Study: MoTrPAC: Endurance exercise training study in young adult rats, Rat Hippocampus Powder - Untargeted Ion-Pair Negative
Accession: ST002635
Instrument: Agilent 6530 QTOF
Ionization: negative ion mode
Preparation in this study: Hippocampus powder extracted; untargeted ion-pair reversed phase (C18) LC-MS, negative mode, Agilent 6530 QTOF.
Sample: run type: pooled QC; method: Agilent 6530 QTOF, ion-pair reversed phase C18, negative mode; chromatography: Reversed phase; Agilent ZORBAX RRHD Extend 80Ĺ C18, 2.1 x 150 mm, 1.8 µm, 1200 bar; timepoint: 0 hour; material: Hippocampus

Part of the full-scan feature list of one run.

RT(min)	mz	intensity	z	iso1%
3.74	414.126	2.0e3	-	-
3.74	346.010	1.3e3	-	-
3.74	540.035	1.2e3	-	-
3.74	102.056	1.2e3	-	-
3.74	538.031	1.0e3	-	-
3.75	315.081	4.1e3	-	-
3.75	245.972	4.0e3	-	-
3.75	183.972	2.0e3	-	-
3.75	723.032	1.1e3	-	-
3.77	331.046	3.1e3	-	-
3.77	722.030	1.3e3	-	-
3.77	246.973	1.2e3	-	-
3.77	359.045	1.1e3	-	-
3.79	537.028	1.4e3	-	-
3.79	151.062	1.2e3	-	-
3.79	349.019	1.1e3	-	-
3.79	337.063	1.0e3	-	-
3.79	1117.020	9.8e2	1	66
3.80	955.971	1.4e3	-	-
3.80	522.063	1.2e3	-	-
3.80	516.044	1.2e3	-	-
3.85	366.999	1.7e3	-	-
3.85	392.088	1.0e3	-	-
3.87	134.895	1.8e3	-	-
3.89	267.074	1.6e3	-	-
3.89	425.064	1.1e3	-	-
3.90	443.036	2.3e3	-	-
3.90	574.950	1.4e3	-	-
3.90	349.078	1.0e3	-	-
3.92	440.027	1.3e3	-	-
3.92	347.946	1.3e3	-	-
3.92	590.863	9.7e2	-	-
3.92	550.884	9.5e2	-	-
3.95	492.945	1.3e3	-	-
3.95	476.971	1.1e3	-	-
3.95	500.950	1.1e3	-	-
3.97	556.970	2.1e3	-	-
3.97	516.956	1.6e3	-	-
4.00	511.952	2.1e3	-	-
4.00	374.993	1.5e3	-	-
4.00	472.966	1.2e3	-	-
4.00	674.946	1.2e3	-	-
4.02	529.924	2.3e3	-	-
4.02	410.936	1.2e3	-	-
4.02	538.998	1.1e3	-	-
4.02	434.950	1.0e3	-	-
4.02	732.926	9.5e2	-	-
4.04	498.985	1.7e3	-	-
4.04	631.955	1.1e3	-	-
4.05	607.904	1.1e3	-	-
4.07	474.968	1.8e3	-	-
4.07	638.974	1.6e3	-	-
4.07	498.981	1.4e3	-	-
4.07	734.922	1.1e3	-	-
4.07	455.994	1.1e3	-	-
4.07	580.984	1.0e3	-	-
4.07	611.919	1.0e3	-	-
4.09	531.979	1.2e3	-	-
4.09	593.949	1.1e3	-	-
4.09	531.919	1.0e3	-	-
4.10	381.010	1.5e3	-	-
4.10	463.013	1.2e3	-	-
4.10	592.938	1.1e3	-	-
4.10	572.942	9.9e2	-	-
4.12	966.000	3.7e3	-	-
4.12	576.940	1.6e3	-	-
4.12	299.007	1.3e3	-	-
4.12	476.964	1.2e3	-	-
4.14	99.926	1.9e3	-	-
4.14	598.957	1.5e3	-	-
4.14	652.921	1.1e3	-	-
4.14	692.918	1.1e3	-	-
4.14	456.995	1.1e3	-	-
4.14	632.953	1.1e3	-	-
4.15	480.985	1.9e3	-	-
4.15	687.914	1.3e3	-	-
4.17	435.966	1.3e3	-	-
4.17	605.909	1.2e3	-	-
4.17	232.975	9.9e2	-	-
4.20	392.965	1.6e3	-	-
4.20	658.944	1.0e3	-	-
4.20	573.966	1.0e3	-	-
4.22	217.003	3.3e3	-	-
4.22	611.926	1.2e3	-	-
4.24	429.949	1.9e3	-	-
4.24	531.923	1.2e3	-	-
4.24	587.933	1.1e3	-	-
4.25	347.946	1.1e3	-	-
4.27	510.937	1.1e3	-	-
4.30	199.851	1.6e3	-	-
4.34	124.008	3.4e3	-	-
4.34	132.030	9.6e2	-	-
4.35	390.965	1.1e3	-	-
4.37	266.946	2.1e3	-	-
4.44	335.051	1.3e3	-	-
4.45	167.021	4.1e3	-	-
4.47	197.032	3.8e3	-	-
4.47	166.011	1.4e3	-	-
4.49	364.965	1.1e3	-	-
4.50	183.016	4.1e3	-	-
4.50	456.994	1.1e3	-	-
4.54	528.161	1.9e3	-	-
4.54	498.986	1.1e3	-	-
4.54	688.911	1.1e3	-	-
4.54	523.908	9.9e2	-	-
4.55	623.886	9.8e2	-	-
4.57	291.989	1.7e3	-	-
4.57	435.966	1.3e3	-	-
4.59	511.953	1.6e3	-	-
4.59	365.135	1.1e3	-	-
4.60	605.910	1.2e3	1	63
4.62	447.922	1.5e3	-	-
4.62	492.939	1.2e3	-	-
4.62	299.006	1.2e3	-	-
4.64	574.946	1.3e3	-	-
4.65	398.981	1.7e3	-	-
4.65	650.924	9.8e2	-	-
4.67	156.945	1.2e3	-	-
4.67	611.924	1.1e3	-	-
4.67	472.967	1.0e3	-	-
4.69	498.024	1.2e3	-	-
4.69	622.006	1.0e3	-	-
4.70	634.976	1.4e3	-	-
4.70	552.975	1.4e3	-	-
4.70	338.032	1.3e3	-	-
4.70	246.075	1.1e3	-	-
4.70	538.002	1.0e3	-	-
4.70	554.969	9.5e2	-	-
4.72	124.008	4.1e3	-	-
4.72	422.037	1.9e3	-	-
4.72	442.084	1.8e3	-	-
4.72	351.133	1.8e3	-	-
4.72	580.025	1.3e3	-	-
4.72	419.030	1.3e3	-	-
4.72	1122.960	1.3e3	-	-
4.72	527.093	1.2e3	-	-
4.72	512.984	1.2e3	-	-
4.72	515.994	1.0e3	-	-
4.74	164.072	2.1e3	-	-
4.74	427.119	2.1e3	-	-
4.74	504.039	1.5e3	-	-
4.74	322.061	1.5e3	-	-
4.74	577.017	1.4e3	1	58
4.74	445.091	1.3e3	-	-
4.74	501.026	1.1e3	-	-
4.74	509.123	1.1e3	-	-
4.74	586.046	1.1e3	-	-
4.74	638.972	1.1e3	-	-
4.74	797.971	9.5e2	-	-
4.75	337.026	2.5e3	-	-
4.75	130.945	2.1e3	-	-
4.75	404.063	1.8e3	-	-
4.75	365.919	1.7e3	-	-
4.75	482.992	1.4e3	-	-
4.75	631.966	1.0e3	-	-
4.75	613.923	9.6e2	-	-
4.77	199.851	1.7e3	-	-
4.77	377.938	1.5e3	-	-
4.77	347.946	1.1e3	-	-
4.77	455.994	9.9e2	-	-
4.79	652.921	1.2e3	-	-
4.82	374.992	1.2e3	-	-
4.82	982.020	1.2e3	-	-
4.82	610.903	1.0e3	-	-
4.84	480.985	1.1e3	-	-
4.87	605.911	1.1e3	-	-
4.93	160.940	1.1e3	-	-
4.97	548.124	1.8e3	-	-
4.98	605.036	2.7e3	1	48
5.00	569.103	2.5e3	-	-
5.02	480.986	1.2e3	-	-
5.02	774.167	1.2e3	-	-
5.02	466.030	1.0e3	-	-
5.03	428.027	2.4e3	-	-
5.03	593.947	1.0e3	-	-
5.05	374.994	9.9e2	-	-
5.07	645.088	1.2e3	-	-
5.07	447.920	1.1e3	-	-
5.10	236.971	1.1e3	-	-
5.12	603.812	1.0e3	-	-
5.13	516.956	1.5e3	-	-
5.15	612.922	1.1e3	-	-
5.17	497.982	1.1e3	-	-
5.17	498.984	1.0e3	-	-
5.17	591.940	1.0e3	-	-
5.18	425.080	3.4e3	1	34
5.18	299.006	1.1e3	-	-
5.18	668.937	9.5e2	-	-
5.20	611.928	1.3e3	-	-
5.20	573.965	1.1e3	-	-
5.20	525.005	1.1e3	-	-
5.23	422.998	1.3e3	-	-
5.28	491.965	1.1e3	-	-
5.28	593.949	1.0e3	-	-
5.28	572.943	9.7e2	-	-
5.32	491.964	1.1e3	-	-
5.32	467.034	1.0e3	-	-
5.33	527.922	1.1e3	-	-
5.35	662.919	1.0e3	-	-
5.35	557.980	9.7e2	-	-
